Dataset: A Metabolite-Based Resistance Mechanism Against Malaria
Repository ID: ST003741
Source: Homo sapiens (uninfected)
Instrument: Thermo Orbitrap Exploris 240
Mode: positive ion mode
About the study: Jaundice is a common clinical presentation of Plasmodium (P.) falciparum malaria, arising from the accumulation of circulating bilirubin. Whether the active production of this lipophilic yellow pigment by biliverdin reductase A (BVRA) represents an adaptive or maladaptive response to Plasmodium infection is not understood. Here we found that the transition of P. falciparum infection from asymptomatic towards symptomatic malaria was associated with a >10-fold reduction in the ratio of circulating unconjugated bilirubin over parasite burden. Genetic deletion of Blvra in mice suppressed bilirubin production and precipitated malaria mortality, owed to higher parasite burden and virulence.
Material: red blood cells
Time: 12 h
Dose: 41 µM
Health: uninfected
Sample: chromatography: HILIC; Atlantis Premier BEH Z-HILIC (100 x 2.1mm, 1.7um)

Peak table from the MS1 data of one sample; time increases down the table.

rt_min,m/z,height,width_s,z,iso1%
8.53,731.8415,7.7e4,6,-,-
8.53,417.8789,7.6e4,13,-,-
8.53,306.8943,6.4e4,18,-,-
8.55,242.9251,3.6e5,18,-,-
8.55,399.3075,8.7e4,11,-,-
8.55,473.3441,6.2e4,11,-,-
8.56,90.9783,1.5e5,7,-,-
8.56,310.9124,8.2e4,19,-,-
8.56,833.8222,8.1e4,6,-,-
8.56,307.8922,7.6e4,17,-,-
8.56,349.8916,6.8e4,17,-,-
8.58,261.1305,4.7e5,16,1,14
8.58,305.1566,1.6e5,14,-,-
8.58,804.8427,6.4e4,5,-,-
8.59,217.1043,4.5e5,18,-,-
8.59,250.0409,2.4e5,7,1,10
8.59,273.1670,1.2e5,19,-,-
8.61,173.0782,3.1e5,12,1,9
8.61,215.1251,9.5e4,13,-,-
8.61,299.1824,9.3e4,12,1,14
8.61,182.0897,7.3e4,16,-,-
8.61,139.0476,6.5e4,10,-,-
8.62,146.1650,6.2e5,18,1,9
8.62,514.8743,7.9e4,12,-,-
8.64,144.1017,5.3e5,7,1,9
8.64,446.8870,1.0e5,14,-,-
8.64,103.1228,6.9e4,24,-,-
8.65,378.8997,9.9e4,18,-,-
8.65,436.8584,7.1e4,9,-,-
8.67,194.1173,4.8e5,26,-,-
8.67,117.1384,1.0e5,22,-,-
8.69,368.2193,1.0e5,16,-,-
8.70,232.8963,1.0e5,15,-,-
8.70,231.1700,9.4e4,7,-,-
8.72,305.1478,4.3e5,10,1,12
8.73,261.1442,1.0e5,6,-,-
8.78,115.1228,4.7e5,19,-,-
8.78,113.1071,4.1e5,22,-,-
8.78,130.1588,3.8e5,57,-,-
8.78,139.1227,3.3e5,55,-,-
8.78,143.1541,1.3e5,66,-,-
8.78,112.0948,1.2e5,62,-,-
8.82,118.0861,4.4e5,19,-,-
8.82,245.1063,1.5e5,11,1,12
8.84,184.1805,2.6e5,31,-,-
8.84,129.1020,1.4e5,16,-,-
8.85,90.0547,3.3e5,21,-,-
8.85,176.0291,1.2e5,11,-,-
8.85,274.0853,6.7e4,12,-,-
8.87,184.9852,3.2e5,19,-,-
8.87,195.1226,2.4e5,18,-,-
8.87,233.0783,8.4e4,50,-,-
8.87,278.1229,7.1e4,14,-,-
8.90,176.0406,5.1e5,7,-,-
8.90,75.0996,4.9e5,13,-,-
8.90,136.0478,4.3e5,5,-,-
8.90,64.0156,3.5e5,12,-,-
8.90,126.0548,1.4e5,75,-,-
8.90,186.9807,1.4e5,28,-,-
8.90,244.0278,8.8e4,15,-,-
8.92,133.0686,1.6e5,10,-,-
8.92,438.3783,6.6e4,59,-,-
8.92,260.1489,6.5e4,7,-,-
8.93,75.0996,4.4e5,5,-,-
8.93,329.0915,1.4e5,13,-,-
8.93,249.1554,1.2e5,14,1,18
8.93,86.0598,1.2e5,11,-,-
8.93,378.1775,9.6e4,16,-,-
8.93,616.1755,8.3e4,60,-,-
8.95,185.9831,3.4e5,44,-,-
8.95,277.1044,1.3e5,34,-,-
8.95,227.1387,7.9e4,9,-,-
8.95,286.1248,6.6e4,12,-,-
8.98,406.1313,1.2e5,9,-,-
8.98,384.1495,9.6e4,8,-,-
8.98,132.0840,9.4e4,7,-,-
8.98,422.1052,8.8e4,11,-,-
8.98,190.1296,6.9e4,17,-,-
8.99,136.0478,5.6e5,9,1,6
8.99,263.1552,7.5e4,7,-,-
9.01,176.0403,6.0e5,8,-,-
9.01,438.1789,5.0e5,12,1,15
9.01,678.3353,4.1e5,7,1,22
9.01,432.1708,3.7e5,10,1,18
9.01,192.0143,2.9e5,14,-,-
9.01,569.2480,2.8e5,10,-,-
9.01,264.1429,2.5e5,9,-,-
9.01,323.0835,1.6e5,11,-,-
9.01,700.3172,1.5e5,10,1,27
9.01,516.1220,8.0e4,10,-,-
9.01,623.7916,6.3e4,7,-,-
9.02,307.1096,4.7e5,13,1,11
9.02,525.2842,3.0e5,6,-,-
9.02,454.1528,1.5e5,10,-,-
9.02,612.8005,1.3e5,6,2,57
9.02,809.4044,1.3e5,6,1,29
9.02,563.2403,1.2e5,8,-,-
9.02,460.1607,9.9e4,11,-,-
9.02,582.2016,9.4e4,6,-,-
9.02,558.2568,6.9e4,10,2,46
9.04,132.0802,4.8e5,5,-,-
9.04,132.0815,2.7e5,7,-,-
9.04,152.0218,2.4e5,14,-,-
9.04,94.0618,2.0e5,7,-,-
9.04,132.0855,1.2e5,6,-,-
9.04,301.1015,1.0e5,11,-,-
9.04,451.1324,7.8e4,6,-,-
9.04,604.1837,7.3e4,5,-,-
9.05,509.2467,2.8e5,14,1,21
9.05,342.0449,9.0e4,7,-,-
9.05,268.1037,9.0e4,115,-,-
9.09,132.0658,7.8e4,11,-,-
9.12,256.1752,1.1e5,60,-,-
9.13,115.1228,4.5e5,18,-,-
9.15,118.0861,4.4e5,35,-,-
9.15,64.0157,2.8e5,20,-,-
9.15,144.1381,7.3e4,62,-,-
9.16,194.1172,4.1e5,38,-,-
9.19,169.9856,3.0e5,9,-,-
9.19,72.0807,2.8e5,39,1,6
9.19,185.9595,1.8e5,9,-,-
9.19,172.1330,8.4e4,67,-,-
9.19,316.9820,7.9e4,7,-,-
9.19,406.1315,7.1e4,7,-,-
9.19,148.0037,6.9e4,8,-,-
9.21,263.0823,6.2e5,12,1,9
9.21,247.1084,3.1e5,12,1,9
9.21,162.1122,2.5e5,31,1,9
9.21,102.0548,1.2e5,9,-,-
9.21,121.0687,6.3e4,8,-,-
9.22,129.0657,4.2e5,10,1,5
9.22,124.0787,2.9e5,9,-,-
9.22,83.0602,2.0e5,104,-,-
9.22,180.0031,8.8e4,11,-,-
9.24,164.0292,1.5e5,11,-,-
9.30,126.0548,1.2e5,22,-,-
9.32,182.1649,2.0e5,64,-,-
9.33,240.1803,1.2e5,33,-,-
9.33,305.1478,1.2e5,18,-,-
9.33,157.1333,1.0e5,66,-,-
9.33,226.9512,8.9e4,18,-,-
9.33,242.9251,6.7e4,17,-,-
9.35,115.1228,4.7e5,24,-,-
9.36,184.1805,2.8e5,32,-,-
9.36,100.1119,1.5e5,63,-,-
9.39,185.9831,3.3e5,11,-,-
9.39,375.3212,9.0e4,30,1,20
9.43,284.2063,1.1e5,56,-,-
9.49,156.1493,9.9e4,60,-,-
9.49,103.1228,7.5e4,30,-,-
9.50,114.0911,1.5e5,64,-,-
9.50,210.1962,1.1e5,66,-,-
9.50,251.1850,6.9e4,58,-,-
9.52,130.1588,3.5e5,10,-,-
9.53,97.0758,8.4e4,63,-,-
9.53,558.3639,7.3e4,12,-,-
9.55,247.1082,1.7e5,4,-,-
9.55,368.2191,1.1e5,6,1,24
9.56,299.0432,5.2e5,5,1,9
9.56,64.0156,3.0e5,15,-,-
9.56,88.0755,2.6e5,32,-,-
9.56,543.1496,1.0e5,4,-,-
9.56,559.1234,9.7e4,4,-,-
9.56,315.0173,7.0e4,3,-,-
9.56,210.1096,6.9e4,4,-,-
9.56,352.2453,6.8e4,4,-,-
9.58,184.9852,4.1e5,171,-,-
9.58,185.9831,3.9e5,38,-,-
9.58,132.0765,2.3e5,15,-,-
9.58,188.0348,1.1e5,4,-,-
9.58,189.1230,1.1e5,7,-,-
9.58,60.0443,1.0e5,35,-,-
9.58,228.1955,7.9e4,61,-,-
9.60,521.1676,6.0e5,5,1,15
9.60,759.2660,5.7e5,5,1,29
9.60,537.1417,4.7e5,5,-,-
9.60,302.1139,2.4e5,15,-,-
9.60,191.1021,1.5e5,4,-,-
9.60,555.1055,1.4e5,4,-,-
9.60,167.0125,7.9e4,39,-,-
9.61,756.2596,3.4e5,13,-,-
9.61,629.2257,2.8e5,4,-,-
9.61,748.7756,2.1e5,6,2,86
9.61,775.2398,2.0e5,5,-,-
9.61,298.1539,1.5e5,5,-,-
9.61,756.7630,1.3e5,5,-,-
9.61,262.0868,1.1e5,4,-,-
9.63,618.2346,5.6e5,6,2,63
9.63,410.1650,4.9e5,8,-,-
9.63,81.9209,3.6e5,11,-,-
9.63,746.7717,3.3e5,11,-,-
9.63,295.0250,2.0e5,13,-,-
9.63,167.1540,1.9e5,247,-,-
9.63,126.0547,1.5e5,18,-,-
9.63,292.0168,1.1e5,6,-,-
9.64,239.1227,4.1e5,9,-,-
9.64,760.3597,3.6e5,11,-,-
9.64,171.1489,2.3e5,15,-,-
9.64,537.1155,2.2e5,12,-,-
9.64,872.8081,1.7e5,11,-,-
